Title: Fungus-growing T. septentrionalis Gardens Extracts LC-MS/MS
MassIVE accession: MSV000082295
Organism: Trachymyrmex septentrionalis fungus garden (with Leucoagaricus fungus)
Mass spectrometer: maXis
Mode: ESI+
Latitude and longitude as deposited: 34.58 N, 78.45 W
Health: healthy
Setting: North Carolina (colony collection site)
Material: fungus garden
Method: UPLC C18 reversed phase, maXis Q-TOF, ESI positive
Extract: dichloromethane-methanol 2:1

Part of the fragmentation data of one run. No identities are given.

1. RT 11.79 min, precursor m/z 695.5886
dominant (> 25 %)	115.064; 115.086; 411.333; 693.587
intermediate (5–25 %)	97.088; 113.062; 116.068; 116.085; 129.106; 130.088; 133.093; 137.056; 147.106; 149.137; 174.080; 233.223; 375.304; 375.343; 376.302; 393.330; 394.252; 394.290; 395.283; 395.308; 396.353; 397.355; 399.328; 412.314; 414.279; 417.318; 418.344; 429.318; 429.353; 430.340; 675.578; 693.489

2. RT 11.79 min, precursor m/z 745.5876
dominant (> 25 %)	745.591
intermediate (5–25 %)	121.093; 173.034; 177.088; 194.142; 194.989; 197.091; 201.066; 219.046; 221.001; 258.081; 271.036; 284.056; 356.267; 383.376; 385.247; 393.167; 441.230; 447.351; 449.227; 453.362; 492.253; 551.486; 563.493; 578.436; 603.564; 604.543; 679.443; 683.460; 694.560; 698.447; 709.564; 722.490; 725.184; 743.660; 743.846

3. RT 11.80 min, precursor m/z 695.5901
dominant (> 25 %)	115.087; 375.303; 411.321; 693.555
intermediate (5–25 %)	116.069; 129.101; 133.100; 135.119; 173.088; 296.249; 363.298; 365.314; 366.317; 376.282; 376.310; 377.305; 381.295; 385.320; 393.307; 394.298; 396.320; 396.353; 398.339; 399.331; 400.305; 412.302; 412.329; 412.390; 413.268; 413.332; 417.330; 429.337; 430.333; 577.454; 631.513; 692.567

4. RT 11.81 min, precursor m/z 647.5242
dominant (> 25 %)	115.088; 133.104; 137.069; 138.055; 138.071; 157.107; 305.293; 333.277; 351.313; 352.286; 353.294; 364.351; 369.312; 374.266; 377.318; 391.311; 533.445; 567.012; 624.968; 631.539
intermediate (5–25 %)	116.067; 121.099; 137.143; 215.181; 237.213; 251.156; 254.248; 306.280; 379.353; 387.336; 389.294; 397.358; 482.973; 499.206; 623.406; 645.522

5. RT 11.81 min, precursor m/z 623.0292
dominant (> 25 %)	115.091; 351.296; 352.289; 369.316; 623.030
intermediate (5–25 %)	111.089; 116.070; 116.095; 123.115; 133.098; 141.067; 157.086; 159.084; 219.224; 237.231; 306.266; 308.305; 325.332; 329.944; 333.275; 333.303; 334.291; 351.190; 351.414; 370.302; 371.344; 372.336; 387.322; 393.967; 413.963; 415.972; 477.991; 540.013; 607.506; 607.549
minor (≤ 5 %)	388.313

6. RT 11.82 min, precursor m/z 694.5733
dominant (> 25 %)	115.090; 381.312; 394.299; 395.326; 411.324; 429.334
intermediate (5–25 %)	97.078; 116.087; 137.130; 141.072; 142.081; 147.116; 149.137; 151.076; 359.306; 362.350; 375.292; 376.287; 377.323; 378.290; 378.318; 393.307; 412.323; 413.281; 413.333; 414.293; 503.482; 535.507; 675.581; 691.483; 691.540; 691.589; 692.445; 692.513; 692.557; 692.660

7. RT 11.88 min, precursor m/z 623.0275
dominant (> 25 %)	115.088; 237.222; 351.298; 352.278; 352.301; 369.305; 387.316
intermediate (5–25 %)	114.926; 116.070; 123.119; 141.063; 159.072; 207.165; 308.295; 329.967; 333.286; 351.245; 370.307; 371.327; 388.293; 393.963; 477.981; 540.007; 540.056; 541.017; 585.432; 619.401; 620.370; 620.505; 621.394; 623.024
minor (≤ 5 %)	114.057; 125.081; 236.219; 309.278; 351.370

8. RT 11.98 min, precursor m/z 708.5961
dominant (> 25 %)	115.090; 159.069; 375.305; 393.305; 394.301; 411.330; 412.329; 429.333; 705.512; 705.555; 708.600
intermediate (5–25 %)	95.097; 116.076; 123.121; 137.077; 137.149; 141.068; 327.095; 327.239; 348.282; 365.327; 376.308; 393.336; 412.363; 413.273; 413.302; 430.334; 446.365; 564.517; 579.359; 672.534; 690.572; 705.451; 705.621; 706.471; 706.543

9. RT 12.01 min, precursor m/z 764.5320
dominant (> 25 %)	579.358; 705.504; 706.500; 727.480
intermediate (5–25 %)	120.944; 192.007; 197.121; 233.013; 234.086; 271.090; 329.088; 331.180; 453.221; 454.221; 471.148; 497.174; 506.371; 570.656; 580.358; 581.335; 581.384; 608.386; 642.009; 645.513; 694.542; 696.524; 705.400; 727.350; 728.487; 756.412; 761.424; 762.529; 764.534
minor (≤ 5 %)	327.080; 734.527; 760.477

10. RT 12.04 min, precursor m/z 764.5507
dominant (> 25 %)	579.353; 705.497; 727.485
intermediate (5–25 %)	164.010; 196.104; 197.093; 217.119; 234.120; 237.230; 251.135; 327.087; 334.140; 350.262; 391.209; 397.226; 424.257; 439.275; 453.220; 454.227; 455.259; 507.252; 536.979; 580.376; 581.369; 603.541; 694.652; 695.541; 706.511; 707.496; 728.464; 743.659; 761.614; 762.477; 762.556; 763.005; 764.543

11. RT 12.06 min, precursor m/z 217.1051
dominant (> 25 %)	217.103
intermediate (5–25 %)	161.084; 162.107; 173.091; 181.972; 210.867

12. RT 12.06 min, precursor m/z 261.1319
dominant (> 25 %)	261.131
intermediate (5–25 %)	107.061; 143.973
minor (≤ 5 %)	156.078; 159.091; 212.967; 217.113

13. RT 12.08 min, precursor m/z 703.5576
dominant (> 25 %)	137.068; 453.222; 579.377
intermediate (5–25 %)	97.078; 97.103; 115.089; 116.071; 138.078; 165.009; 167.995; 281.316; 327.073; 375.296; 394.294; 411.336; 429.349; 449.218; 450.207; 454.210; 563.523; 575.881; 579.437; 580.392; 589.500; 590.497; 632.539; 655.506; 685.566; 686.548; 686.593; 700.182; 700.487; 700.760; 700.820; 701.180; 701.548

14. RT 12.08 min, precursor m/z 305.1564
dominant (> 25 %)	305.153
intermediate (5–25 %)	172.118; 219.103; 235.191; 245.862; 303.178
minor (≤ 5 %)	212.241; 251.920

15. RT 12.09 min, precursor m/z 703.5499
dominant (> 25 %)	137.068; 703.547
intermediate (5–25 %)	115.095; 327.079; 411.316; 453.215; 579.357; 589.467; 590.467; 685.558; 686.510; 686.546; 687.554; 700.463; 701.564
minor (≤ 5 %)	116.065; 138.071; 149.134; 165.054; 190.165; 287.129; 375.296; 393.306; 411.337; 411.413; 429.331; 429.365; 563.484; 563.511; 564.479; 580.348; 588.488; 700.106; 700.384; 700.543; 701.510

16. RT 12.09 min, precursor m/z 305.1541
dominant (> 25 %)	305.153
intermediate (5–25 %)	139.119; 163.902; 221.217; 238.874; 262.169

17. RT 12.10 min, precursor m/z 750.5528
dominant (> 25 %)	579.347; 579.409; 705.469; 705.519; 706.474; 706.536; 707.522; 748.472
intermediate (5–25 %)	95.085; 141.110; 160.978; 164.013; 167.976; 177.060; 182.095; 224.064; 257.041; 327.081; 409.204; 413.286; 416.254; 437.304; 455.224; 495.241; 574.213; 580.347; 580.386; 589.530; 683.512; 695.555; 703.217; 706.605; 711.510; 745.479; 747.523; 748.544

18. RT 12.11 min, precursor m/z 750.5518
dominant (> 25 %)	454.207; 579.382; 580.356; 705.427; 705.502; 706.513; 707.502; 748.474; 750.554
intermediate (5–25 %)	135.115; 164.018; 167.980; 186.000; 201.052; 285.028; 377.188; 400.216; 411.219; 427.221; 428.205; 438.288; 439.183; 447.214; 453.213; 453.265; 455.283; 456.292; 492.244; 563.390; 669.516; 686.577; 695.555; 706.603; 711.509; 712.523; 748.607

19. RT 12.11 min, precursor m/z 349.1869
dominant (> 25 %)	349.187
intermediate (5–25 %)	117.955; 195.042; 230.993; 242.130; 264.257; 301.058; 320.330; 347.159

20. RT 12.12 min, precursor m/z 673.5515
dominant (> 25 %)	137.070; 386.280
intermediate (5–25 %)	115.103; 116.091; 122.103; 134.094; 137.099; 137.168; 159.076; 211.228; 219.131; 263.246; 326.248; 334.285; 339.325; 349.266; 350.283; 374.299; 387.262; 388.306; 391.273; 391.320; 401.347; 414.271; 559.441; 561.470; 570.476; 572.449; 575.479; 576.493; 603.025; 622.539; 656.683; 658.539; 670.461; 670.593

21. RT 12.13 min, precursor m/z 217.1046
dominant (> 25 %)	110.062; 126.129; 133.931; 134.091; 135.057; 146.072; 162.105; 175.131; 176.115; 190.146; 215.121

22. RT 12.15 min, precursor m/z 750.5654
dominant (> 25 %)	579.297; 579.356; 580.359; 611.516; 705.490; 706.519; 707.542; 748.477; 748.506
intermediate (5–25 %)	120.967; 206.091; 217.059; 302.969; 328.260; 355.292; 450.245; 453.178; 453.220; 454.232; 481.214; 492.301; 576.546; 581.354; 581.830; 589.537; 611.567; 612.516; 685.559; 705.392; 711.473; 711.535; 713.456; 729.530; 747.459; 747.496; 748.415

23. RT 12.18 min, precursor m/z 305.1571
dominant (> 25 %)	305.160
intermediate (5–25 %)	121.082; 203.176; 288.119; 289.105; 303.147
minor (≤ 5 %)	104.966; 232.090; 255.919; 258.149; 261.186; 266.106; 285.263; 303.116

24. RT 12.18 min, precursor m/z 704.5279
dominant (> 25 %)	137.064; 137.078; 563.465; 563.503; 564.504
intermediate (5–25 %)	109.120; 115.083; 121.110; 123.112; 139.118; 239.213; 282.250; 294.287; 325.262; 325.288; 327.074; 393.300; 411.294; 411.376; 429.355; 453.200; 561.492; 562.461; 565.526; 579.295; 579.368; 580.343; 589.422; 589.485; 589.546; 590.458; 590.506; 685.510; 687.508; 701.493; 704.523

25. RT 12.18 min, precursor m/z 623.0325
dominant (> 25 %)	115.081; 237.236; 352.286; 369.306; 477.974; 540.004; 557.992
intermediate (5–25 %)	116.066; 289.916; 291.933; 291.952; 305.288; 331.927; 331.958; 333.301; 334.928; 351.308; 351.329; 351.936; 371.315; 387.327; 393.956; 393.995; 413.931; 414.010; 415.989; 416.965; 455.956; 455.989; 475.969; 476.017; 476.033; 476.974; 478.027; 540.961; 541.036

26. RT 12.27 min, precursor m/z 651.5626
dominant (> 25 %)	115.089; 351.272; 351.327; 352.296; 369.286; 369.329
intermediate (5–25 %)	98.066; 101.065; 109.119; 114.077; 116.055; 116.084; 133.080; 133.108; 141.056; 208.961; 226.959; 237.215; 237.237; 333.297; 333.320; 334.278; 352.231; 352.260; 352.330; 358.129; 367.092; 370.242; 370.298; 377.323; 387.290; 387.352; 397.342; 397.377; 622.300; 632.811

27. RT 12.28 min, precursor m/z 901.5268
dominant (> 25 %)	325.270; 326.297
intermediate (5–25 %)	95.087; 98.987; 326.266; 348.991; 575.480; 575.517; 576.457
minor (≤ 5 %)	97.121; 107.097; 109.079; 115.070; 135.111; 158.967; 173.021; 190.904; 191.154; 199.114; 200.947; 201.081; 211.030; 234.990; 294.957; 327.255; 401.024; 512.185; 541.203; 561.867; 577.509; 634.217; 708.804; 747.886; 762.452; 767.517; 898.301

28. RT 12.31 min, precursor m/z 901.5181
dominant (> 25 %)	325.268; 326.285
intermediate (5–25 %)	121.109; 155.023; 211.036; 263.109; 311.241; 317.096; 326.241; 340.295; 349.025; 425.140; 465.716; 557.110; 573.727; 575.365; 575.474; 575.501; 575.557; 576.478; 762.544; 898.855
minor (≤ 5 %)	118.977; 124.118; 229.025; 229.058; 280.246; 281.876; 312.770; 328.299; 335.147; 348.959; 465.111; 726.523; 763.530; 875.946

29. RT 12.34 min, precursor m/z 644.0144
dominant (> 25 %)	95.074; 95.090; 115.069; 115.089; 116.069; 133.097; 141.068; 349.286; 350.287; 368.219; 368.312; 369.269; 385.237; 385.294; 403.307; 641.542; 641.603; 644.016
intermediate (5–25 %)	109.094; 127.097; 144.045; 159.078; 232.134; 235.190; 235.228; 253.237; 270.204; 321.301; 339.292; 348.296; 367.295; 371.317; 386.281; 386.314; 404.319; 641.478

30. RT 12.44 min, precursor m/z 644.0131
dominant (> 25 %)	115.087; 116.069; 174.077; 339.301; 350.306; 368.267; 386.310; 437.771; 641.583
intermediate (5–25 %)	116.087; 143.048; 155.021; 167.952; 173.080; 214.850; 238.241; 254.147; 308.298; 311.249; 320.371; 332.267; 351.271; 365.326; 380.974; 384.339; 385.315; 392.179; 396.971; 403.348; 433.676; 443.785; 480.285; 482.680; 487.181; 521.655; 540.099
